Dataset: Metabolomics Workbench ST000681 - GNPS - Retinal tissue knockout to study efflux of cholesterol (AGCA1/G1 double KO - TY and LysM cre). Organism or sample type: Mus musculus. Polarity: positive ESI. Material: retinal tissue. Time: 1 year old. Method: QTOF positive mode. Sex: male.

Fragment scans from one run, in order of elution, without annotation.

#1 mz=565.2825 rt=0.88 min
1) 59.0634 : 9%
2) 331.1329 : 4%
3) 395.1052 : 5%
4) 451.1627 : 36%
5) 489.1179 : 41%
6) 509.2172 : 13%
7) 524.2564 : 5%
8) 545.1822 : 29%
9) 545.3597 : 7%
10) 565.2775 : 100%

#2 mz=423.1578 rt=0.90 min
1) 163.0755 : 6%
2) 227.0472 : 3%
3) 287.0692 : 6%
4) 317.1155 : 3%
5) 343.1318 : 37%
6) 350.1018 : 3%
7) 399.1974 : 24%
8) 399.3184 : 2%
9) 406.1656 : 5%
10) 423.1571 : 100%

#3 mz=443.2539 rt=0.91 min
1) 59.0636 : 28%
2) 119.0870 : 4%
3) 343.1347 : 13%
4) 350.1018 : 4%
5) 399.1938 : 8%
6) 406.1640 : 4%
7) 423.1594 : 100%
8) 443.2556 : 34%

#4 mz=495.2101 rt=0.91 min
1) 343.1326 : 2%
2) 399.1977 : 2%
3) 423.1577 : 22%
4) 435.1590 : 4%
5) 437.1882 : 1%
6) 443.1195 : 3%
7) 443.2550 : 17%
8) 443.3463 : 1%
9) 495.2146 : 100%

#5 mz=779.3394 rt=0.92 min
1) 365.1366 : 73%
2) 381.1089 : 7%
3) 423.1617 : 9%
4) 435.1628 : 6%
5) 437.1926 : 100%
6) 443.2543 : 7%
7) 451.1656 : 13%
8) 495.2141 : 96%
9) 507.2195 : 9%
10) 779.3412 : 24%

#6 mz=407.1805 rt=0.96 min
1) 133.0654 : 13%
2) 235.1318 : 1%
3) 251.1293 : 14%
4) 351.0951 : 2%
5) 365.1362 : 10%
6) 381.1102 : 20%
7) 385.2087 : 3%
8) 385.2911 : 2%
9) 385.3260 : 2%
10) 407.1826 : 100%

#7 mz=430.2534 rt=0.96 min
1) 88.1133 : 23%
2) 133.0647 : 8%
3) 251.1274 : 5%
4) 365.1391 : 5%
5) 381.1134 : 9%
6) 407.1827 : 100%
7) 413.2001 : 7%
8) 430.2532 : 17%

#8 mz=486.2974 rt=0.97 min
1) 88.1130 : 36%
2) 251.1322 : 6%
3) 279.1253 : 7%
4) 381.1126 : 11%
5) 407.1841 : 100%
6) 413.2030 : 13%
7) 413.2348 : 5%
8) 430.2508 : 43%
9) 469.2648 : 6%
10) 486.2986 : 72%

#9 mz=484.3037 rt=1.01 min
1) 88.1132 : 19%
2) 89.0600 : 1%
3) 101.0605 : 1%
4) 133.0865 : 5%
5) 177.1124 : 3%
6) 229.2160 : 1%
7) 283.1771 : 2%
8) 327.2023 : 16%
9) 467.3571 : 24%
10) 484.3081 : 100%

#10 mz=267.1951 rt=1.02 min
1) 57.0729 : 6%
2) 98.9849 : 100%
3) 155.0481 : 62%
4) 207.1774 : 12%
5) 211.1100 : 51%
6) 249.1835 : 6%
7) 250.1811 : 8%
8) 267.1981 : 11%

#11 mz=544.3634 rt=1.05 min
1) 88.1135 : 7%
2) 184.0733 : 15%
3) 274.2745 : 5%
4) 457.2910 : 4%
5) 515.3113 : 100%

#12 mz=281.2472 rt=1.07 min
1) 57.0744 : 10%
2) 121.0291 : 8%
3) 122.0320 : 5%
4) 133.0665 : 5%
5) 147.1135 : 5%
6) 149.0236 : 89%
7) 150.0261 : 98%
8) 151.0293 : 100%
9) 207.0919 : 13%
10) 245.2263 : 6%

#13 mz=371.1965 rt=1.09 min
1) 59.0637 : 100%
2) 301.1398 : 4%
3) 318.3015 : 22%
4) 321.2397 : 12%
5) 335.1261 : 56%
6) 337.2101 : 10%
7) 337.2314 : 4%
8) 351.0982 : 83%
9) 351.2076 : 6%
10) 371.1947 : 18%

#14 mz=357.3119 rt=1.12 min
1) 59.0631 : 22%
2) 149.0232 : 42%
3) 246.2331 : 6%
4) 264.2381 : 4%
5) 284.1125 : 5%
6) 292.9900 : 5%
7) 300.2625 : 31%
8) 317.1164 : 100%
9) 317.2032 : 7%
10) 317.2885 : 8%

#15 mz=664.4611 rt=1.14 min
1) 133.0866 : 8%
2) 385.2756 : 100%
3) 456.2970 : 10%
4) 526.2958 : 76%
5) 529.3261 : 15%
6) 555.4096 : 14%
7) 572.3640 : 8%
8) 572.4337 : 75%
9) 647.4383 : 11%
10) 664.4659 : 99%

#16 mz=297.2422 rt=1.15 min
1) 57.0720 : 8%
2) 121.0306 : 7%
3) 121.0999 : 7%
4) 149.0230 : 100%
5) 150.0269 : 72%
6) 206.0919 : 11%
7) 261.2232 : 6%
8) 279.2355 : 9%
9) 280.1607 : 13%
10) 297.2397 : 15%

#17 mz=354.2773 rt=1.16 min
1) 88.1139 : 35%
2) 149.0621 : 16%
3) 175.1341 : 9%
4) 245.2243 : 16%
5) 263.2350 : 20%
6) 281.2434 : 20%
7) 299.2578 : 100%
8) 315.2477 : 9%
9) 332.3317 : 70%
10) 337.2792 : 14%

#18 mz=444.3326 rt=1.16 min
1) 235.2384 : 12%
2) 245.2235 : 13%
3) 263.2386 : 14%
4) 281.2434 : 35%
5) 299.2580 : 100%
6) 315.1796 : 19%
7) 332.3313 : 71%
8) 354.2472 : 16%
9) 354.2694 : 13%
10) 427.3039 : 24%

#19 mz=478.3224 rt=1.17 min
1) 448.3405 : 100%
2) 455.2409 : 7%
3) 472.3399 : 73%
4) 478.3192 : 80%

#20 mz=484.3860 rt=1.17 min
1) 88.1139 : 5%
2) 448.3431 : 47%
3) 455.2463 : 4%
4) 467.3535 : 5%
5) 472.3429 : 36%
6) 478.3210 : 100%
7) 484.3842 : 15%

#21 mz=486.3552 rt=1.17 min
1) 88.1133 : 12%
2) 327.2032 : 5%
3) 434.2633 : 5%
4) 448.3411 : 57%
5) 467.3593 : 11%
6) 472.2776 : 5%
7) 472.3405 : 40%
8) 478.3187 : 100%
9) 484.3805 : 22%
10) 486.3504 : 15%

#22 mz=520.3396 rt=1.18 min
1) 184.0731 : 97%
2) 448.3382 : 46%
3) 472.3401 : 38%
4) 478.3184 : 80%
5) 484.3831 : 20%
6) 486.2685 : 6%
7) 486.3607 : 16%
8) 494.3258 : 47%
9) 503.2340 : 17%
10) 520.3338 : 100%

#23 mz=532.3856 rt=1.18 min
1) 184.0726 : 100%
2) 448.3422 : 24%
3) 472.3397 : 23%
4) 478.3225 : 52%
5) 484.3815 : 12%
6) 486.3546 : 13%
7) 494.3232 : 28%
8) 515.3569 : 11%
9) 520.3397 : 87%
10) 532.3816 : 50%

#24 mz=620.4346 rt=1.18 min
1) 184.0729 : 56%
2) 448.3436 : 35%
3) 472.3400 : 23%
4) 478.3204 : 53%
5) 494.3206 : 32%
6) 503.2326 : 19%
7) 515.3557 : 31%
8) 520.3392 : 84%
9) 532.3847 : 100%
10) 620.4319 : 29%

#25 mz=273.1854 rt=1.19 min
1) 149.0264 : 23%
2) 191.1757 : 17%
3) 212.1530 : 19%
4) 212.2381 : 18%
5) 230.2474 : 100%
6) 233.1998 : 17%
7) 240.1510 : 20%
8) 251.1922 : 22%
9) 251.2067 : 15%
10) 255.1728 : 41%

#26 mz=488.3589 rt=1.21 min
1) 119.0862 : 69%
2) 135.0802 : 18%
3) 299.1652 : 30%
4) 397.2009 : 100%
5) 399.2519 : 91%
6) 405.1718 : 36%
7) 415.2104 : 50%
8) 465.2219 : 90%
9) 471.2757 : 38%
10) 488.3579 : 43%

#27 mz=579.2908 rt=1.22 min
1) 184.0731 : 33%
2) 301.1400 : 54%
3) 385.2752 : 5%
4) 407.2575 : 9%
5) 465.2255 : 8%
6) 491.3244 : 31%
7) 505.2316 : 24%
8) 544.3388 : 100%
9) 548.2756 : 61%
10) 579.2860 : 9%

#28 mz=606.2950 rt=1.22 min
1) 301.1407 : 24%
2) 407.2537 : 11%
3) 491.3251 : 12%
4) 505.2332 : 7%
5) 531.2491 : 40%
6) 544.3400 : 35%
7) 548.2690 : 21%
8) 590.3195 : 100%
9) 590.4151 : 12%
10) 606.2960 : 48%

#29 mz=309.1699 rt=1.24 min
1) 59.0639 : 28%
2) 133.0664 : 87%
3) 151.0961 : 30%
4) 212.2385 : 66%
5) 231.1004 : 48%
6) 249.1142 : 20%
7) 255.2265 : 14%
8) 272.2580 : 100%
9) 291.2078 : 12%
10) 291.2509 : 61%

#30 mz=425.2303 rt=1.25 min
1) 133.0655 : 100%
2) 135.0800 : 10%
3) 141.0914 : 10%
4) 231.1057 : 17%
5) 272.2617 : 43%
6) 291.1619 : 17%
7) 291.2549 : 19%
8) 308.2755 : 12%
9) 309.2408 : 10%
10) 351.0998 : 10%

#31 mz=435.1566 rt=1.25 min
1) 133.0652 : 45%
2) 272.2571 : 17%
3) 291.1579 : 12%
4) 291.2534 : 14%
5) 424.2826 : 11%
6) 424.3434 : 100%
7) 425.1504 : 14%
8) 425.2335 : 28%
9) 425.3488 : 41%
10) 435.1557 : 70%

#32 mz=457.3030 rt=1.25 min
1) 59.0639 : 33%
2) 133.0656 : 9%
3) 161.1340 : 18%
4) 272.2616 : 13%
5) 291.2564 : 13%
6) 424.3460 : 88%
7) 425.2321 : 14%
8) 425.3490 : 41%
9) 435.1621 : 100%
10) 457.3023 : 25%

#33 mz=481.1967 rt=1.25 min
1) 161.1343 : 8%
2) 291.1639 : 8%
3) 424.2940 : 8%
4) 424.3440 : 42%
5) 425.2303 : 8%
6) 425.3500 : 18%
7) 435.1635 : 42%
8) 457.2374 : 9%
9) 457.2954 : 29%
10) 481.2010 : 100%

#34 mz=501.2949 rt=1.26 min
1) 59.0635 : 89%
2) 418.1656 : 6%
3) 424.3447 : 28%
4) 425.3479 : 7%
5) 435.1555 : 19%
6) 435.1985 : 5%
7) 457.2852 : 8%
8) 457.3111 : 16%
9) 481.2000 : 100%
10) 501.2996 : 83%

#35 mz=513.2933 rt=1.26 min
1) 59.0633 : 14%
2) 272.2525 : 8%
3) 424.3391 : 16%
4) 435.1601 : 21%
5) 457.2955 : 19%
6) 481.1984 : 81%
7) 501.2979 : 100%
8) 501.3799 : 7%
9) 501.4200 : 6%
10) 513.2984 : 32%

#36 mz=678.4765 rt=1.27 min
1) 184.0737 : 36%
2) 413.2719 : 6%
3) 501.2968 : 4%
4) 550.3336 : 6%
5) 554.2901 : 5%
6) 568.3417 : 100%
7) 678.4791 : 28%

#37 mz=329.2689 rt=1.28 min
1) 59.0634 : 68%
2) 98.9841 : 21%
3) 123.0853 : 18%
4) 135.1147 : 29%
5) 174.9900 : 59%
6) 176.9935 : 46%
7) 252.9940 : 27%
8) 268.2619 : 100%
9) 312.2506 : 27%
10) 312.3117 : 40%

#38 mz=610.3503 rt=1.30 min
1) 184.0740 : 42%
2) 385.2751 : 100%
3) 508.2866 : 8%
4) 526.2938 : 94%
5) 610.3503 : 65%

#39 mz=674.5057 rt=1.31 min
1) 184.0734 : 36%
2) 385.2742 : 36%
3) 451.1692 : 5%
4) 526.2941 : 42%
5) 610.3494 : 100%
6) 674.5050 : 40%

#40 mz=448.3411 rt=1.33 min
1) 159.0209 : 17%
2) 215.0814 : 11%
3) 332.3309 : 17%
4) 371.1985 : 100%
5) 431.1756 : 42%
6) 448.3430 : 29%

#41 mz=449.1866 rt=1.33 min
1) 159.0205 : 9%
2) 223.0526 : 6%
3) 243.0169 : 10%
4) 319.0542 : 6%
5) 332.3326 : 19%
6) 371.1962 : 100%
7) 375.1136 : 15%
8) 431.1751 : 73%
9) 432.1813 : 17%
10) 449.1871 : 22%

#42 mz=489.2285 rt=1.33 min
1) 59.0628 : 41%
2) 119.0875 : 17%
3) 371.2003 : 100%
4) 375.1156 : 15%
5) 431.1775 : 81%
6) 432.1813 : 26%
7) 448.3398 : 63%
8) 449.1910 : 26%
9) 449.3502 : 28%
10) 489.2309 : 31%

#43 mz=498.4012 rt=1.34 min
1) 133.0855 : 26%
2) 327.2016 : 43%
3) 371.2007 : 75%
4) 431.1767 : 81%
5) 432.1815 : 32%
6) 448.3442 : 50%
7) 449.3488 : 22%
8) 481.3685 : 20%
9) 489.2276 : 47%
10) 498.4006 : 100%

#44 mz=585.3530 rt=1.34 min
1) 59.0635 : 17%
2) 371.2244 : 41%
3) 389.2691 : 29%
4) 431.1787 : 17%
5) 498.3987 : 43%
6) 525.3896 : 17%
7) 530.2945 : 30%
8) 530.3445 : 27%
9) 542.4252 : 100%
10) 585.3533 : 74%

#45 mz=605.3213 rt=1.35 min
1) 59.0635 : 27%
2) 371.2139 : 19%
3) 498.3982 : 20%
4) 542.4344 : 57%
5) 585.2215 : 15%
6) 585.3561 : 66%
7) 586.3431 : 17%
8) 586.3632 : 25%
9) 586.4512 : 77%
10) 605.3185 : 100%

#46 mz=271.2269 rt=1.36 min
1) 59.0736 : 7%
2) 151.1168 : 7%
3) 179.1090 : 15%
4) 184.1258 : 18%
5) 205.1036 : 10%
6) 218.1149 : 9%
7) 235.1684 : 100%
8) 235.1949 : 7%
9) 254.1885 : 9%
10) 257.2190 : 14%

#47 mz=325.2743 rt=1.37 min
1) 149.0235 : 100%
2) 150.0261 : 22%
3) 151.0283 : 26%
4) 205.0849 : 6%
5) 279.1593 : 7%
6) 281.1632 : 5%

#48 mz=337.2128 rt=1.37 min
1) 59.0631 : 100%
2) 149.0243 : 34%
3) 150.0255 : 8%
4) 151.0284 : 10%
5) 325.2733 : 4%
6) 325.3181 : 13%
7) 337.2131 : 7%

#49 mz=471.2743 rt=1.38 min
1) 119.0874 : 13%
2) 239.1499 : 8%
3) 325.3183 : 5%
4) 341.2693 : 5%
5) 393.3238 : 5%
6) 400.3424 : 100%
7) 410.2708 : 11%
8) 410.3437 : 8%
9) 412.2919 : 7%
10) 471.2790 : 10%

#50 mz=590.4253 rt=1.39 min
1) 133.0869 : 9%
2) 184.0723 : 26%
3) 291.2321 : 11%
4) 400.3410 : 10%
5) 496.3410 : 45%
6) 529.3705 : 20%
7) 546.3514 : 13%
8) 546.3989 : 56%
9) 573.3965 : 22%
10) 590.4223 : 100%

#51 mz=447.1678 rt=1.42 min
1) 147.1160 : 6%
2) 285.1717 : 6%
3) 301.1419 : 100%
4) 302.1461 : 10%
5) 303.1853 : 9%
6) 335.1270 : 22%
7) 335.2162 : 7%
8) 335.2616 : 6%
9) 343.2120 : 7%
10) 447.1703 : 35%

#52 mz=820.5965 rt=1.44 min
1) 133.0864 : 4%
2) 459.2804 : 19%
3) 547.2687 : 5%
4) 635.3871 : 9%
5) 644.4941 : 100%
6) 678.4795 : 22%
7) 820.5987 : 88%

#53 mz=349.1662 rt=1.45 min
1) 149.0236 : 100%
2) 205.0838 : 21%
3) 255.1801 : 11%
4) 255.2238 : 9%
5) 285.1731 : 20%
6) 303.1864 : 30%
7) 313.1387 : 8%
8) 313.1552 : 15%
9) 313.1857 : 8%
10) 313.2826 : 12%

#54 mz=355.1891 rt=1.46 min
1) 59.0656 : 25%
2) 149.0244 : 75%
3) 159.1185 : 23%
4) 205.0889 : 36%
5) 273.1813 : 24%
6) 285.1718 : 41%
7) 303.1837 : 74%
8) 313.1405 : 31%
9) 349.1630 : 21%
10) 349.2715 : 100%

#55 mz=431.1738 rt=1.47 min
1) 149.0230 : 19%
2) 157.0134 : 9%
3) 185.0822 : 18%
4) 223.0542 : 9%
5) 377.1711 : 29%
6) 391.1393 : 11%
7) 391.2900 : 10%
8) 403.2365 : 14%
9) 403.3998 : 17%
10) 431.1726 : 100%

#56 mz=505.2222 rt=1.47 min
1) 59.0629 : 19%
2) 165.0902 : 16%
3) 315.1823 : 54%
4) 377.1658 : 14%
5) 431.1790 : 100%
6) 431.2776 : 11%
7) 441.3234 : 80%
8) 458.3370 : 21%
9) 458.3559 : 45%
10) 505.2245 : 20%

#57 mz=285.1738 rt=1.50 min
1) 131.0816 : 4%
2) 133.0692 : 11%
3) 189.1310 : 6%
4) 189.1416 : 7%
5) 256.2229 : 20%
6) 256.2331 : 4%
7) 273.1057 : 5%
8) 273.1779 : 100%
9) 273.2456 : 6%

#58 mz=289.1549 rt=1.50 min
1) 133.0612 : 6%
2) 189.1268 : 18%
3) 256.2277 : 9%
4) 271.1987 : 8%
5) 271.2266 : 5%
6) 273.1769 : 100%
7) 273.2027 : 14%
8) 285.1315 : 10%
9) 285.1801 : 5%
10) 285.2256 : 5%

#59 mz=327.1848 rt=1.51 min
1) 273.1789 : 11%
2) 285.1720 : 11%
3) 297.2453 : 7%
4) 303.1840 : 9%
5) 314.3414 : 100%
6) 317.1198 : 36%

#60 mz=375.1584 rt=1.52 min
1) 133.0634 : 18%
2) 142.0795 : 18%
3) 157.1019 : 32%
4) 173.0564 : 30%
5) 189.1269 : 100%
6) 314.3409 : 39%
7) 332.3296 : 45%
8) 339.1951 : 15%
9) 361.1766 : 86%
10) 375.1559 : 29%

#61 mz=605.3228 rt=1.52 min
1) 59.0631 : 5%
2) 184.0741 : 81%
3) 361.1777 : 5%
4) 504.3446 : 6%
5) 522.3549 : 100%
6) 605.3184 : 30%

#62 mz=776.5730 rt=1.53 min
1) 184.0741 : 6%
2) 522.3553 : 37%
3) 591.3524 : 6%
4) 605.3210 : 14%
5) 605.4219 : 50%
6) 621.3952 : 100%
7) 776.5716 : 55%

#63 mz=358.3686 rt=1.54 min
1) 72.0820 : 2%
2) 149.0237 : 51%
3) 150.0264 : 12%
4) 151.0292 : 17%
5) 205.0865 : 3%
6) 207.0915 : 4%
7) 279.1605 : 3%
8) 291.2354 : 4%
9) 341.0932 : 5%
10) 358.3683 : 100%

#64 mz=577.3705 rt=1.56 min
1) 327.2029 : 5%
2) 459.2462 : 21%
3) 475.2171 : 4%
4) 496.3409 : 8%
5) 512.4192 : 24%
6) 518.3193 : 49%
7) 534.3002 : 41%
8) 534.4122 : 11%
9) 546.3753 : 35%
10) 577.3721 : 100%

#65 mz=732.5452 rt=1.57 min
1) 133.0863 : 4%
2) 503.3074 : 19%
3) 518.3251 : 5%
4) 577.3696 : 28%
5) 688.5215 : 100%
6) 732.5468 : 31%

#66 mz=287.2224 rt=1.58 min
1) 59.0676 : 28%
2) 69.0723 : 14%
3) 135.1246 : 12%
4) 203.1367 : 23%
5) 270.2481 : 46%
6) 283.1259 : 17%
7) 283.1710 : 17%
8) 283.2250 : 100%
9) 283.2570 : 13%
10) 283.2738 : 11%

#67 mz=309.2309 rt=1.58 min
1) 135.1205 : 17%
2) 177.1639 : 19%
3) 199.1688 : 100%
4) 273.2117 : 44%
5) 283.2224 : 59%
6) 287.1510 : 23%
7) 287.2190 : 44%
8) 287.2732 : 30%
9) 304.1598 : 20%
10) 304.2930 : 17%

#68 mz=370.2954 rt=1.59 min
1) 121.0658 : 4%
2) 142.0777 : 8%
3) 157.1013 : 39%
4) 203.1394 : 6%
5) 227.1290 : 15%
6) 309.2305 : 5%
7) 337.2190 : 11%
8) 346.2726 : 100%
9) 370.2961 : 8%

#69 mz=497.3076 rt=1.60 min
1) 104.1081 : 18%
2) 105.1116 : 5%
3) 177.1111 : 6%
4) 184.0738 : 92%
5) 185.0771 : 25%
6) 283.1759 : 68%
7) 426.3581 : 19%
8) 451.3598 : 31%
9) 468.3902 : 100%
10) 479.3321 : 36%

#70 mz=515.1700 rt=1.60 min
1) 184.0729 : 23%
2) 185.0762 : 6%
3) 468.3873 : 10%
4) 479.3322 : 11%
5) 497.3435 : 100%
6) 515.1716 : 8%

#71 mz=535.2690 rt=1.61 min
1) 59.0635 : 21%
2) 184.0732 : 10%
3) 468.3902 : 11%
4) 479.3341 : 10%
5) 497.3435 : 100%
6) 515.1746 : 13%
7) 535.2725 : 51%

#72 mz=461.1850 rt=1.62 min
1) 313.2728 : 44%
2) 367.1942 : 100%
3) 393.2327 : 5%
4) 433.1598 : 7%
5) 436.2745 : 9%
6) 436.2934 : 5%
7) 454.1781 : 17%
8) 454.2945 : 59%
9) 454.3357 : 5%
10) 461.1908 : 16%

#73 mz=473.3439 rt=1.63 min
1) 59.0638 : 32%
2) 313.2751 : 19%
3) 367.1957 : 39%
4) 433.1585 : 8%
5) 454.1777 : 7%
6) 454.2979 : 24%
7) 461.1891 : 11%
8) 461.2268 : 4%
9) 461.2793 : 3%
10) 473.3454 : 100%

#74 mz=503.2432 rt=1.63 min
1) 59.0641 : 6%
2) 250.9852 : 6%
3) 367.1957 : 5%
4) 457.1543 : 35%
5) 473.2694 : 11%
6) 473.3482 : 33%
7) 489.3215 : 34%
8) 499.1995 : 100%
9) 499.3515 : 10%
10) 503.2433 : 14%

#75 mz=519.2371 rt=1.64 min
1) 59.0640 : 5%
2) 457.1530 : 37%
3) 460.2555 : 21%
4) 473.2657 : 11%
5) 473.3466 : 28%
6) 489.3217 : 34%
7) 499.1960 : 100%
8) 499.3501 : 11%
9) 503.2432 : 16%
10) 503.3738 : 6%

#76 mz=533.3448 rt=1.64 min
1) 457.1507 : 14%
2) 460.2532 : 16%
3) 473.3446 : 11%
4) 489.3238 : 13%
5) 499.2008 : 45%
6) 503.2481 : 6%
7) 519.2551 : 7%
8) 519.3270 : 52%
9) 519.3816 : 6%
10) 533.3459 : 100%

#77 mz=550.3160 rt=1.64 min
1) 119.0869 : 16%
2) 457.1537 : 6%
3) 460.2524 : 10%
4) 473.3439 : 6%
5) 489.3210 : 7%
6) 499.1963 : 23%
7) 519.3271 : 29%
8) 533.2834 : 10%
9) 533.3432 : 100%
10) 550.3197 : 16%

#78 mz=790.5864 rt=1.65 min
1) 133.0862 : 6%
2) 177.1131 : 5%
3) 415.2549 : 5%
4) 547.3329 : 17%
5) 556.4401 : 12%
6) 591.3586 : 11%
7) 600.4682 : 25%
8) 746.5641 : 100%
9) 790.5910 : 98%

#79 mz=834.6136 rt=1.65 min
1) 133.0861 : 4%
2) 547.3328 : 8%
3) 556.4415 : 6%
4) 591.3635 : 13%
5) 600.4663 : 12%
6) 635.3846 : 7%
7) 746.5628 : 61%
8) 790.5891 : 100%
9) 834.6144 : 83%

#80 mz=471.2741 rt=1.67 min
1) 119.0853 : 17%
2) 239.1480 : 14%
3) 314.3444 : 10%
4) 407.3407 : 16%
5) 424.3624 : 22%
6) 429.3182 : 100%
7) 444.3705 : 17%
8) 471.2726 : 10%

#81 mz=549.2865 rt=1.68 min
1) 59.0635 : 17%
2) 184.0732 : 18%
3) 485.2640 : 15%
4) 504.3419 : 8%
5) 510.3575 : 28%
6) 522.3552 : 100%
7) 544.3347 : 44%
8) 549.2849 : 53%

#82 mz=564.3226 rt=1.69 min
1) 88.1134 : 12%
2) 184.0744 : 12%
3) 437.1950 : 7%
4) 485.2639 : 17%
5) 504.3465 : 7%
6) 510.3554 : 24%
7) 522.3526 : 100%
8) 544.3395 : 40%
9) 549.2858 : 71%
10) 564.3235 : 19%

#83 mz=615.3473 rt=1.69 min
1) 149.0242 : 49%
2) 205.0863 : 31%
3) 279.1593 : 64%
4) 522.3563 : 83%
5) 544.3408 : 34%
6) 549.2886 : 66%
7) 557.2889 : 74%
8) 564.3243 : 32%
9) 574.3226 : 49%
10) 615.3486 : 100%

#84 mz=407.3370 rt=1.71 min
1) 133.0870 : 6%
2) 177.1103 : 6%
3) 195.1225 : 100%
4) 363.3105 : 53%
5) 373.2108 : 23%
6) 380.3393 : 32%

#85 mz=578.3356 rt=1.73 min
1) 146.9817 : 8%
2) 327.2875 : 11%
3) 457.1510 : 16%
4) 473.2628 : 25%
5) 492.3433 : 25%
6) 496.3420 : 10%
7) 513.4198 : 14%
8) 517.3698 : 20%
9) 532.3350 : 100%
10) 578.3347 : 13%

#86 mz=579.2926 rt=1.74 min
1) 301.1408 : 79%
2) 327.2931 : 13%
3) 457.1503 : 15%
4) 473.2636 : 34%
5) 492.3426 : 23%
6) 496.3446 : 12%
7) 513.2150 : 10%
8) 513.4169 : 19%
9) 517.3709 : 20%
10) 532.3358 : 100%

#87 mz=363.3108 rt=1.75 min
1) 133.0864 : 62%
2) 149.0233 : 71%
3) 151.0286 : 98%
4) 152.0361 : 57%
5) 195.1262 : 100%
6) 239.1387 : 68%
7) 251.0540 : 59%
8) 282.2854 : 40%
9) 282.3023 : 51%
10) 363.3076 : 70%

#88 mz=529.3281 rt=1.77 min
1) 59.0639 : 7%
2) 283.1751 : 49%
3) 451.3627 : 34%
4) 459.1513 : 5%
5) 468.3880 : 100%
6) 473.1257 : 34%
7) 515.1740 : 41%
8) 529.3253 : 12%

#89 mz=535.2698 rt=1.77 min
1) 59.0637 : 43%
2) 283.1762 : 11%
3) 451.3609 : 11%
4) 468.3882 : 30%
5) 473.1273 : 21%
6) 515.1711 : 10%
7) 518.2645 : 6%
8) 529.1913 : 23%
9) 529.3271 : 7%
10) 535.2692 : 100%

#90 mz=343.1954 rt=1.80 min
1) 151.0965 : 100%
2) 302.1423 : 7%
3) 319.2852 : 35%
4) 322.2756 : 21%
5) 336.3110 : 22%
6) 343.1936 : 35%

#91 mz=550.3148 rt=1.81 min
1) 59.0632 : 44%
2) 184.0731 : 15%
3) 339.2908 : 27%
4) 343.1955 : 15%
5) 385.2916 : 100%
6) 435.1655 : 12%
7) 457.1527 : 25%
8) 480.3335 : 88%
9) 499.1994 : 66%
10) 533.2836 : 12%

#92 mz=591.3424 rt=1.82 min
1) 184.0744 : 6%
2) 339.2885 : 7%
3) 385.2920 : 26%
4) 435.1773 : 5%
5) 457.1571 : 6%
6) 480.3317 : 22%
7) 491.2353 : 7%
8) 499.2015 : 21%
9) 533.2760 : 4%
10) 550.2860 : 100%

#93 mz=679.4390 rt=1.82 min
1) 385.2921 : 14%
2) 480.3397 : 11%
3) 499.2006 : 15%
4) 550.2926 : 53%
5) 591.3820 : 100%
6) 679.4399 : 94%

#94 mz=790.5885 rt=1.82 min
1) 133.0867 : 4%
2) 547.3309 : 16%
3) 591.3669 : 9%
4) 679.4399 : 10%
5) 746.5625 : 100%
6) 790.5878 : 46%

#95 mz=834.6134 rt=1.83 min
1) 547.3337 : 11%
2) 591.3630 : 15%
3) 679.4407 : 9%
4) 746.5634 : 100%
5) 790.5891 : 84%
6) 834.6066 : 25%

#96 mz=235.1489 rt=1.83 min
1) 57.0728 : 30%
2) 179.1102 : 31%
3) 205.0978 : 16%
4) 218.1160 : 5%
5) 220.1232 : 100%
6) 220.1469 : 7%

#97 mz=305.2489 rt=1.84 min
1) 59.0721 : 9%
2) 159.1198 : 12%
3) 179.0998 : 11%
4) 179.1108 : 20%
5) 205.1068 : 22%
6) 219.1208 : 15%
7) 220.1200 : 79%
8) 235.1315 : 8%
9) 235.1472 : 24%
10) 235.1678 : 100%

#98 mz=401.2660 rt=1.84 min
1) 59.0646 : 12%
2) 88.1165 : 7%
3) 299.1956 : 8%
4) 317.2007 : 8%
5) 341.2688 : 100%
6) 343.1924 : 5%

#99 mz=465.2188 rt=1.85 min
1) 119.0848 : 14%
2) 135.0823 : 14%
3) 159.1205 : 11%
4) 207.1013 : 13%
5) 235.1488 : 57%
6) 331.1470 : 27%
7) 341.2667 : 50%
8) 401.2180 : 12%
9) 401.2655 : 39%
10) 439.2511 : 100%

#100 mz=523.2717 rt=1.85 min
1) 59.0635 : 5%
2) 125.0009 : 8%
3) 184.0741 : 100%
4) 327.2907 : 8%
5) 492.3458 : 21%
6) 510.3567 : 60%
7) 523.2727 : 9%
